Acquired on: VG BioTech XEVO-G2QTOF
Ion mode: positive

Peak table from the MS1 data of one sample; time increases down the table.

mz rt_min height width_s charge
182.982 0.07 2.9e2 1 -
135.947 0.07 3.6e2 1 -
163.939 0.08 3.8e2 2 -
163.942 0.08 3.4e2 2 -
158.005 0.10 3.0e2 1 -
186.953 0.11 5.4e2 1 -
182.984 0.11 4.4e2 2 -
128.947 0.14 6.3e2 0 -
143.961 0.15 3.1e2 2 -
163.937 0.15 3.0e2 1 -
117.934 0.15 3.0e2 1 -
113.964 0.16 4.9e2 3 -
163.941 0.16 3.8e2 1 -
128.953 0.18 3.9e2 1 -
163.940 0.18 4.4e2 3 -
158.003 0.19 4.5e2 4 -
145.929 0.21 2.9e2 3 -
135.945 0.25 6.5e2 6 -
118.942 0.25 3.4e2 2 -
117.934 0.26 3.0e2 1 -
158.001 0.29 3.2e2 1 -
182.989 0.29 3.2e2 1 -
182.985 0.31 4.0e2 1 -
158.003 0.32 4.3e2 5 -
182.983 0.33 3.6e2 2 -
182.988 0.34 4.1e2 2 1
143.959 0.35 4.1e2 1 -
182.986 0.37 3.5e2 2 -
118.942 0.38 3.0e2 4 -
145.954 0.38 2.9e2 0 -
113.963 0.39 4.6e2 3 -
159.968 0.39 3.7e2 1 -
130.007 0.39 3.4e2 1 -
128.952 0.40 5.5e2 1 -
159.966 0.40 5.1e2 0 -
182.983 0.40 3.9e2 1 -
97.968 0.41 3.0e2 2 -
117.934 0.43 3.4e2 2 -
182.984 0.43 3.2e2 1 -
135.945 0.44 6.8e2 3 1
182.987 0.44 3.2e2 1 -
159.965 0.46 3.9e2 2 -
182.984 0.46 6.0e2 1 -
184.984 0.46 3.3e2 2 -
163.939 0.47 3.3e2 2 -
182.987 0.51 3.4e2 5 -
159.968 0.52 3.2e2 1 -
143.959 0.53 3.7e2 4 -
163.940 0.56 4.0e2 5 -
159.964 0.57 3.5e2 1 1
139.964 0.58 3.1e2 1 -
117.934 0.58 3.0e2 2 -
182.984 0.59 3.5e2 1 -
159.966 0.60 2.9e2 3 -
186.957 0.62 7.7e2 2 -
118.941 0.62 3.0e2 2 -
158.006 0.63 3.3e2 1 -
143.959 0.64 3.4e2 4 -
186.955 0.66 7.0e2 5 -
163.940 0.67 4.3e2 1 -
159.964 0.67 3.9e2 3 -
182.987 0.67 3.3e2 2 -
117.936 0.68 3.0e2 1 -
163.938 0.69 3.4e2 1 -
94.045 0.71 7.4e2 1 -
231.913 0.71 4.2e2 1 -
242.999 0.71 4.4e2 1 -
116.983 0.71 3.5e2 1 -
272.940 0.71 3.3e2 1 -
412.927 0.72 3.2e2 1 -
271.944 0.72 3.4e2 1 -
288.958 0.72 4.5e2 1 -
451.896 0.72 2.9e2 1 -
413.872 0.73 4.7e2 1 -
698.862 0.73 3.4e2 0 -
228.963 0.73 3.1e2 1 -
314.952 0.73 7.4e2 1 -
186.961 0.73 4.0e2 2 -
499.909 0.73 4.0e2 0 -
242.952 0.73 3.3e2 1 -
315.951 0.73 3.2e2 1 -
141.959 0.73 3.0e2 1 -
227.987 0.73 6.9e2 1 -
610.902 0.73 4.4e2 1 -
316.948 0.73 4.1e2 2 -
413.922 0.73 5.0e2 1 -
157.014 0.73 6.3e2 1 -
297.941 0.73 4.5e2 2 -
696.874 0.73 3.9e2 4 -
527.895 0.74 5.4e2 1 -
585.889 0.74 4.7e2 1 -
453.909 0.74 3.8e2 1 -
100.024 0.74 5.9e2 3 -
528.903 0.74 5.1e2 4 1
266.016 0.74 5.0e2 3 -
287.961 0.74 5.0e2 1 -
926.824 0.74 3.2e2 1 -
811.844 0.74 2.9e2 1 -
497.914 0.74 5.6e2 1 -
413.864 0.74 5.1e2 1 -
840.844 0.74 4.0e2 1 -
70.979 0.74 4.0e2 2 -
812.846 0.74 3.9e2 1 2
538.887 0.74 3.1e2 1 -
587.900 0.74 3.0e2 2 -
499.915 0.74 4.3e2 1 -
698.886 0.74 3.4e2 2 -
726.861 0.74 5.3e2 2 -
755.877 0.74 4.0e2 1 -
454.895 0.74 3.8e2 2 -
298.943 0.75 6.9e2 1 -
753.860 0.75 5.2e2 2 -
414.872 0.75 3.6e2 2 -
955.822 0.75 3.4e2 1 -
423.956 0.75 6.4e2 1 -
468.913 0.75 5.9e2 1 -
94.545 0.75 5.2e2 1 -
267.014 0.75 3.4e2 1 -
855.340 0.75 3.4e2 1 2
645.880 0.75 3.0e2 1 -
68.977 0.75 4.2e2 2 -
309.973 0.75 4.2e2 2 -
537.889 0.75 4.2e2 1 -
699.873 0.75 4.1e2 2 -
954.822 0.75 3.2e2 1 -
185.964 0.75 7.6e2 1 -
469.914 0.75 4.7e2 3 -
813.865 0.75 3.6e2 1 -
754.365 0.75 4.5e2 1 -
267.010 0.75 4.2e2 2 -
869.355 0.75 3.4e2 2 -
683.375 0.75 3.1e2 1 -
499.907 0.76 6.6e2 3 -
470.911 0.76 5.7e2 2 -
287.958 0.76 5.6e2 3 -
726.883 0.76 4.9e2 1 -
414.922 0.76 4.6e2 1 -
855.857 0.76 4.6e2 1 1
728.868 0.76 3.4e2 3 -
455.898 0.76 3.3e2 1 -
413.928 0.76 6.3e2 1 -
538.877 0.76 5.4e2 1 -
74.032 0.76 5.3e2 3 -
615.881 0.76 3.9e2 2 -
854.829 0.76 3.8e2 1 -
528.887 0.76 3.8e2 1 -
697.380 0.76 3.8e2 1 -
982.805 0.76 3.2e2 1 -
752.856 0.76 3.2e2 0 -
798.856 0.76 3.1e2 2 -
1099.803 0.76 3.0e2 2 -
870.830 0.76 4.2e2 3 -
956.828 0.76 4.1e2 1 -
425.951 0.76 4.0e2 3 -
337.970 0.76 3.9e2 1 -
842.845 0.76 3.5e2 2 -
927.824 0.76 3.0e2 2 -
355.933 0.76 7.2e2 4 -
288.955 0.76 7.2e2 3 -
697.874 0.76 5.6e2 3 -
870.844 0.76 4.8e2 4 1
783.851 0.76 4.3e2 1 -
160.992 0.76 4.2e2 3 -
500.907 0.76 4.0e2 1 -
841.352 0.76 3.1e2 3 1
925.845 0.76 3.0e2 1 -
614.891 0.76 7.1e2 4 1
453.908 0.76 5.8e2 2 -
158.012 0.76 5.3e2 4 -
756.363 0.76 4.1e2 1 2
74.530 0.76 4.0e2 3 -
1097.792 0.76 3.2e2 2 -
336.918 0.76 3.0e2 2 -
228.967 0.76 6.2e2 3 -
538.892 0.76 5.8e2 1 -
869.330 0.76 3.9e2 2 -
856.347 0.76 3.6e2 3 1
1012.827 0.76 3.4e2 3 -
854.350 0.76 3.4e2 2 -
913.334 0.76 3.1e2 2 2
470.917 0.77 7.2e2 2 1
244.000 0.77 6.9e2 1 -
725.871 0.77 4.7e2 1 -
727.866 0.77 4.3e2 2 -
840.851 0.77 4.1e2 1 -
813.353 0.77 3.5e2 1 -
984.814 0.77 3.4e2 3 -
497.906 0.77 7.9e2 2 -
754.867 0.77 7.7e2 3 -
240.952 0.77 6.5e2 3 -
106.004 0.77 4.7e2 2 -
753.873 0.77 4.5e2 2 -
898.835 0.77 4.2e2 2 -
698.374 0.77 3.5e2 3 -
84.011 0.77 3.2e2 4 -
154.036 0.77 3.0e2 2 -
172.977 0.77 2.9e2 2 -
755.862 0.77 6.2e2 3 -
413.871 0.77 5.5e2 1 -
470.904 0.77 3.7e2 1 -
